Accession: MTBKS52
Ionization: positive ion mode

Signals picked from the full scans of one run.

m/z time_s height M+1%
758.710 1008 1.0e1 -
536.482 1008 3.8e1 -
457.291 1008 1.7e1 -
647.572 1009 4.7e1 -
672.572 1009 3.7e1 -
589.499 1009 3.3e1 -
443.302 1009 2.5e1 -
546.459 1009 2.4e1 -
217.097 1009 2.2e1 -
326.859 1009 1.8e1 -
603.349 1009 1.2e1 -
690.616 1009 4.4e1 -
561.458 1009 2.5e1 -
401.915 1009 2.2e1 -
725.627 1009 1.7e1 -
616.524 1010 5.0e1 -
564.498 1010 4.8e1 -
581.536 1010 4.2e1 -
675.600 1010 3.3e1 -
553.495 1010 2.7e1 -
730.637 1010 2.4e1 -
545.433 1010 1.9e1 -
273.157 1010 4.4e1 -
666.630 1010 4.2e1 -
663.599 1010 3.1e1 -
637.604 1010 3.1e1 -
718.638 1010 2.9e1 -
669.524 1010 1.6e1 -
635.576 1011 4.2e1 -
586.485 1011 3.0e1 -
558.468 1011 1.7e1 -
557.425 1011 1.7e1 -
766.644 1011 1.5e1 -
543.421 1011 1.2e1 -
614.512 1011 3.9e1 -
355.261 1011 2.6e1 -
660.575 1012 5.3e1 -
649.573 1012 4.0e1 -
383.247 1012 1.5e1 -
688.601 1012 4.1e1 -
524.481 1012 3.8e1 -
619.540 1012 3.7e1 -
700.613 1012 3.5e1 -
613.497 1012 2.7e1 -
744.644 1012 2.6e1 -
610.148 1012 2.3e1 -
487.334 1012 2.0e1 -
736.654 1012 1.9e1 -
304.290 1012 1.1e1 -
616.532 1013 4.7e1 -
670.556 1013 3.9e1 -
570.542 1013 3.0e1 -
217.100 1013 2.6e1 -
803.476 1013 1.2e1 -
508.886 1013 1.0e1 -
522.456 1013 3.3e1 -
531.357 1013 2.7e1 -
508.444 1013 2.6e1 -
610.138 1013 2.3e1 -
338.331 1013 1.6e1 -
519.430 1013 1.4e1 -
562.488 1014 4.7e1 -
621.563 1014 4.6e1 -
704.629 1014 4.3e1 -
686.594 1014 4.1e1 -
215.122 1014 3.3e1 -
716.630 1014 2.9e1 -
506.429 1014 2.1e1 -
525.477 1014 1.7e1 -
593.533 1014 5.1e1 -
597.574 1014 3.0e1 -
186.146 1014 1.9e1 -
541.077 1015 5.4e1 -
676.622 1015 4.8e1 -
633.560 1015 4.0e1 -
605.532 1015 3.7e1 -
487.340 1015 2.6e1 -
685.571 1015 2.4e1 -
495.428 1015 1.4e1 -
660.587 1015 4.9e1 -
690.616 1015 4.5e1 -
645.550 1015 3.7e1 -
563.478 1015 3.5e1 -
560.478 1015 3.4e1 -
533.449 1015 2.4e1 -
550.130 1015 2.3e1 -
593.346 1015 1.7e1 -
652.614 1016 4.5e1 -
588.509 1016 4.3e1 -
591.509 1016 4.1e1 -
526.496 1016 3.8e1 -
696.601 1016 3.7e1 -
430.886 1016 3.4e1 -
518.438 1016 2.8e1 -
701.575 1016 2.2e1 -
146.979 1016 1.8e1 -
609.556 1016 5.0e1 -
550.493 1016 4.8e1 -
638.597 1016 4.7e1 -
614.501 1016 3.7e1 -
